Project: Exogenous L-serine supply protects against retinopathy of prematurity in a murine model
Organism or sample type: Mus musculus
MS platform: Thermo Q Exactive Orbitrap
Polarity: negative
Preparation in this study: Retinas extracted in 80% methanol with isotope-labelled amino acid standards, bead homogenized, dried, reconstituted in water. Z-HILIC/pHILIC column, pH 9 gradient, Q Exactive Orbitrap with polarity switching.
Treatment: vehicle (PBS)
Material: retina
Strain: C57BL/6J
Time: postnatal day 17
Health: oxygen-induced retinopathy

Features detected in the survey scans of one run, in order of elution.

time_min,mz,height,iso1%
12.59,84.589,1.3e4,-
12.61,264.108,2.3e4,-
12.61,174.087,1.9e4,-
12.61,425.005,1.2e4,-
12.64,78.372,1.2e4,-
12.66,189.050,5.9e4,-
12.66,387.034,2.6e4,-
12.66,194.899,1.7e4,-
12.68,178.883,7.8e4,-
12.68,409.144,3.7e4,-
12.68,197.894,2.9e4,-
12.68,387.043,2.4e4,-
12.68,256.909,2.2e4,-
12.68,149.008,1.9e4,-
12.68,382.092,1.8e4,-
12.68,180.520,1.6e4,-
12.68,238.898,1.4e4,-
12.68,252.038,1.2e4,-
12.68,302.009,1.2e4,-
12.70,209.029,1.0e5,-
12.70,202.011,9.1e4,-
12.70,191.018,8.8e4,8
12.70,96.976,7.8e4,-
12.70,96.985,6.2e4,-
12.70,87.007,5.2e4,-
12.70,108.041,4.5e4,-
12.70,296.868,4.4e4,-
12.70,80.964,3.3e4,-
12.70,135.944,2.8e4,-
12.70,115.919,2.4e4,-
12.70,119.975,2.4e4,-
12.70,437.175,2.3e4,-
12.70,460.026,1.8e4,-
12.70,139.006,1.7e4,-
12.70,274.176,1.6e4,-
12.70,621.036,1.6e4,-
12.70,135.017,1.3e4,-
12.73,112.039,6.7e4,-
12.73,129.018,6.2e4,-
12.73,183.998,5.9e4,-
12.73,175.945,3.8e4,-
12.73,255.912,3.3e4,-
12.73,156.935,3.1e4,-
12.73,190.016,3.0e4,-
12.73,374.846,2.1e4,-
12.73,100.932,2.0e4,-
12.73,140.009,1.7e4,-
12.73,256.916,1.7e4,-
12.73,111.007,1.4e4,-
12.73,314.063,1.3e4,-
12.73,316.876,1.2e4,-
12.75,147.028,1.1e5,6
12.75,132.029,8.7e4,-
12.75,312.890,7.1e4,-
12.75,195.050,7.0e4,-
12.75,274.871,6.2e4,-
12.75,337.053,6.0e4,-
12.75,121.050,4.2e4,-
12.75,332.109,3.9e4,-
12.75,163.061,3.8e4,-
12.75,368.076,3.5e4,-
12.75,235.912,2.9e4,-
12.75,176.942,2.7e4,-
12.75,110.035,2.6e4,-
12.75,330.900,2.5e4,-
12.75,236.987,2.4e4,-
12.75,174.039,2.4e4,-
12.75,258.949,2.4e4,-
12.75,315.878,2.2e4,-
12.75,246.949,2.2e4,-
12.75,94.996,2.1e4,-
12.75,289.103,1.8e4,-
12.75,237.901,1.8e4,-
12.75,253.923,1.7e4,-
12.75,108.019,1.7e4,-
12.75,124.050,1.6e4,-
12.75,133.041,1.4e4,-
12.75,213.088,1.4e4,-
12.75,145.013,1.3e4,-
12.77,172.956,7.8e4,-
12.77,403.146,4.4e4,-
12.77,154.946,3.4e4,-
12.77,332.020,2.5e4,-
12.77,439.084,2.1e4,-
12.77,294.879,1.8e4,-
12.77,242.053,1.8e4,-
12.77,77.027,1.8e4,-
12.77,316.033,1.7e4,-
12.77,438.007,1.7e4,-
12.77,236.909,1.7e4,-
12.77,137.985,1.6e4,-
12.77,356.860,1.3e4,-
12.77,176.950,1.3e4,-
12.77,337.044,1.2e4,-
12.80,88.987,1.0e5,-
12.80,190.034,6.4e4,-
12.80,356.998,6.0e4,-
12.80,187.107,2.4e4,-
12.80,243.061,2.1e4,-
12.80,229.045,1.7e4,-
12.80,336.999,1.7e4,-
12.80,154.026,1.6e4,-
12.80,416.965,1.4e4,-
12.80,265.147,1.3e4,-
12.80,205.034,1.3e4,-
12.82,184.984,5.8e4,-
12.82,247.056,2.9e4,-
12.82,195.904,2.6e4,-
12.82,261.071,2.2e4,-
12.82,373.064,2.1e4,-
12.82,307.113,1.7e4,-
12.84,116.045,6.0e4,-
12.84,439.075,3.7e4,-
12.84,236.022,2.9e4,-
12.84,348.901,2.0e4,-
12.84,257.077,2.0e4,-
12.84,313.003,1.6e4,-
12.84,312.024,1.3e4,-
12.86,254.903,9.5e4,-
12.86,252.913,8.4e4,-
12.86,270.924,3.3e4,-
12.86,272.913,2.8e4,-
12.86,216.917,2.3e4,-
12.86,340.011,2.1e4,-
12.86,314.869,1.2e4,-
12.89,236.892,4.0e4,-
12.89,171.066,2.9e4,-
12.89,194.976,2.8e4,-
12.89,137.039,2.8e4,-
12.89,136.050,2.5e4,-
12.89,288.986,2.2e4,-
12.89,202.072,1.3e4,-
12.91,145.050,9.1e4,-
12.91,132.055,7.8e4,-
12.91,131.035,6.5e4,-
12.91,588.074,6.4e4,17
12.91,91.029,4.7e4,-
12.91,122.034,4.2e4,-
12.91,148.050,4.1e4,-
12.91,133.050,3.7e4,-
12.91,130.040,3.3e4,-
12.91,157.050,3.3e4,-
12.91,92.024,3.1e4,-
12.91,159.066,3.0e4,-
12.91,120.055,3.0e4,-
12.91,118.040,3.0e4,-
12.91,81.045,3.0e4,-
12.91,105.044,2.8e4,-
12.91,134.034,2.7e4,-
12.91,186.077,2.5e4,-
12.91,90.008,2.5e4,-
12.91,82.040,2.5e4,-
12.91,150.066,2.3e4,-
12.91,175.061,2.1e4,-
12.91,123.055,2.0e4,-
12.91,162.066,1.9e4,-
12.91,147.066,1.9e4,-
12.91,189.077,1.8e4,-
12.91,177.077,1.7e4,-
12.91,293.533,1.7e4,-
12.91,172.061,1.7e4,-
12.91,190.072,1.6e4,-
12.91,243.017,1.4e4,-
12.91,149.045,1.4e4,-
12.91,161.045,1.3e4,-
12.91,96.696,1.3e4,-
12.91,144.055,1.3e4,-
12.91,185.082,1.2e4,-
12.94,543.019,3.4e4,-
12.94,239.114,1.6e4,-
12.94,185.891,1.5e4,-
12.96,334.124,5.8e4,12
12.96,254.893,3.9e4,-
12.96,96.697,1.4e4,-
12.96,84.588,1.2e4,-
12.98,176.915,7.4e4,-
12.98,195.925,7.2e4,-
12.98,118.941,6.9e4,-
12.98,259.838,6.5e4,-
12.98,236.882,4.8e4,-
12.98,156.925,3.5e4,-
12.98,330.841,3.1e4,-
12.98,152.916,2.7e4,-
12.98,232.882,2.7e4,-
12.98,179.881,2.4e4,-
12.98,218.904,1.6e4,-
12.98,98.937,1.4e4,-
12.98,232.873,1.3e4,-
13.00,196.884,5.2e4,-
13.00,175.935,4.6e4,-
13.00,158.117,2.8e4,-
13.00,260.838,1.4e4,-
13.03,505.987,4.2e4,-
13.03,120.019,2.5e4,-
13.03,78.372,1.2e4,-
13.05,118.917,4.2e4,-
13.05,270.924,3.6e4,-
13.05,259.960,2.3e4,-
13.07,344.028,5.4e4,-
13.07,439.075,3.1e4,-
13.07,228.920,2.6e4,-
13.07,274.871,1.8e4,-
13.07,348.902,1.6e4,-
13.07,237.978,1.5e4,-
13.10,165.039,1.0e5,-
13.10,246.061,8.3e4,-
13.10,140.040,3.7e4,-
13.10,228.050,3.7e4,-
13.10,288.948,3.7e4,-
13.10,78.970,2.7e4,-
13.10,178.883,1.7e4,-
13.10,349.053,1.6e4,-
13.12,241.011,1.1e5,6
13.12,78.945,3.1e4,-
13.12,90.008,2.4e4,-
13.12,336.999,1.5e4,-
13.12,187.061,1.4e4,-
13.14,217.988,9.9e4,-
13.14,154.973,3.7e4,-
13.14,176.934,3.5e4,-
13.14,340.996,3.0e4,-
13.14,171.909,2.7e4,-
13.14,219.977,2.5e4,-
13.14,175.997,1.7e4,-
13.14,161.992,1.6e4,-
13.14,239.936,1.3e4,-
13.14,221.989,1.3e4,-
13.16,315.106,5.4e4,-
13.16,272.055,1.3e4,-
13.16,80.962,1.2e4,-
13.18,229.045,7.7e4,8
13.18,140.041,4.0e4,-
13.18,139.981,3.4e4,-
13.18,272.064,3.0e4,-
13.18,78.971,3.0e4,-
13.18,135.028,2.9e4,-
13.18,94.996,2.3e4,-
13.21,111.007,7.2e4,-
13.21,209.029,5.3e4,-
13.21,297.954,4.2e4,-
13.21,387.116,4.0e4,18
13.21,303.012,3.0e4,-
13.21,742.067,2.7e4,25
13.21,259.969,2.7e4,-
13.21,78.945,2.5e4,-
13.21,296.007,2.2e4,-
13.21,184.984,2.1e4,-
13.21,279.944,1.7e4,-
13.21,113.034,1.5e4,-
13.26,84.044,1.3e4,-
13.26,149.045,1.2e4,-
13.26,175.061,1.2e4,-
13.28,230.407,7.4e4,-
13.28,165.962,6.0e4,-
13.28,280.103,4.8e4,-
13.28,294.852,2.4e4,-
13.28,261.872,2.4e4,-
13.28,378.080,1.2e4,-
13.30,231.406,3.0e4,-
13.34,244.045,4.7e4,-
13.34,266.033,2.0e4,-
13.36,310.023,2.8e4,-
13.36,94.963,2.4e4,-
13.36,133.990,2.4e4,-
13.41,429.086,5.8e4,13
13.41,314.017,2.3e4,-
13.41,265.147,1.9e4,-
13.43,131.035,4.0e4,-
13.43,189.039,2.9e4,-
13.43,236.901,2.4e4,-
13.43,314.879,2.1e4,-
13.43,270.924,1.7e4,-
13.45,298.023,2.6e4,-
13.45,499.148,1.8e4,-
13.45,301.530,1.7e4,-
13.45,190.016,1.7e4,-
13.45,139.006,1.6e4,-
13.45,175.945,1.4e4,-
13.47,312.890,4.9e4,17
13.47,254.912,4.8e4,-
13.47,272.882,2.3e4,-
13.47,116.070,2.1e4,-
13.47,173.956,1.9e4,-
13.47,513.164,1.9e4,-
13.47,305.044,1.6e4,-
13.47,273.001,1.5e4,-
13.47,235.912,1.5e4,-
13.47,274.871,1.4e4,-
13.47,216.927,1.4e4,-
13.49,289.114,7.9e4,9
13.49,215.945,4.0e4,-
13.49,350.102,3.0e4,16
13.49,271.104,1.3e4,-
13.49,253.923,1.2e4,-
13.52,302.050,3.1e4,-
13.52,330.900,2.9e4,-
13.52,485.133,2.0e4,-
13.52,232.923,1.3e4,-
13.54,154.946,1.1e5,-
13.54,368.022,4.9e4,9
13.54,116.982,3.9e4,-
13.54,112.039,3.2e4,-
13.54,183.999,2.9e4,-
13.54,236.987,2.6e4,-
13.54,298.155,1.9e4,-
13.54,273.890,1.6e4,-
13.54,313.003,1.4e4,-
13.54,327.179,1.2e4,-
13.56,146.044,6.6e4,-
13.56,295.965,3.8e4,-
13.56,131.035,2.6e4,-
13.56,255.074,1.6e4,-
13.56,297.971,1.4e4,-
13.56,174.039,1.2e4,-
13.58,132.029,6.4e4,-
13.58,80.964,2.7e4,-
13.58,118.050,2.3e4,-
13.58,323.077,1.5e4,-
13.61,195.050,5.6e4,9
13.61,280.035,5.3e4,-
13.63,245.061,2.3e4,26
13.63,168.042,1.8e4,-
13.65,95.960,6.5e4,-
13.65,122.984,6.3e4,-
13.65,78.945,1.6e4,-
13.65,96.951,1.5e4,-
13.68,252.029,1.8e4,-
13.70,204.032,9.9e4,-
13.70,794.210,5.6e4,32
13.70,152.010,5.2e4,-
13.70,272.088,2.7e4,-
13.70,306.075,2.3e4,-
13.70,244.951,2.2e4,-
13.70,78.971,1.3e4,-
13.70,96.986,1.3e4,-
13.70,78.945,1.3e4,-
13.70,96.951,1.2e4,-
13.72,306.065,5.6e4,21
13.72,166.974,5.6e4,-
13.72,633.126,2.8e4,25
13.72,554.122,2.7e4,23
13.72,304.077,1.8e4,-
13.72,126.055,1.8e4,-
13.72,207.036,1.6e4,-
13.72,611.421,1.3e4,-
13.72,338.047,1.2e4,-
13.75,87.007,9.9e4,-
13.75,183.061,2.4e4,-
13.75,396.600,1.9e4,35
13.75,99.007,1.5e4,-
13.77,277.032,8.6e4,7
13.77,283.029,4.3e4,-
13.77,366.108,3.0e4,-
13.77,235.012,3.0e4,-
13.77,201.037,2.7e4,-
13.77,360.010,2.6e4,-
13.77,125.023,2.1e4,-
13.77,379.068,1.7e4,-
13.77,96.985,1.5e4,-
13.77,488.133,1.5e4,-
13.77,320.074,1.4e4,-
13.77,362.121,1.3e4,-
13.77,293.996,1.3e4,-
13.79,173.008,1.1e5,8
13.79,361.006,8.2e4,7
13.79,278.980,6.0e4,10
13.79,294.992,5.6e4,-
13.79,359.118,3.4e4,-
13.79,221.011,3.0e4,-
13.79,141.018,1.6e4,-
13.79,530.171,1.3e4,-
13.79,318.093,1.2e4,-
13.81,299.014,1.5e4,-
13.83,147.028,6.8e4,-
13.83,204.999,2.2e4,-
13.83,181.108,1.7e4,-
13.83,110.071,1.6e4,-
13.83,226.095,1.4e4,-
13.86,241.058,8.3e4,8
13.86,191.065,6.7e4,-
13.86,442.016,6.2e4,-
13.86,94.996,2.4e4,-
13.90,190.970,6.7e4,-
13.90,266.087,5.4e4,-
13.92,304.060,2.4e4,-
13.92,237.006,1.4e4,-
13.94,117.018,3.9e4,-
13.96,190.971,5.1e4,-
13.96,191.067,4.8e4,-
13.96,295.965,1.6e4,-
14.03,234.912,6.8e4,-
14.05,422.086,2.4e4,17
14.05,312.890,2.2e4,-
14.05,503.161,1.4e4,-
14.07,191.065,4.6e4,-
14.07,260.124,3.3e4,-
14.07,94.996,2.5e4,-
14.07,404.130,2.2e4,-
14.07,330.900,1.3e4,-
14.10,130.050,3.5e4,-
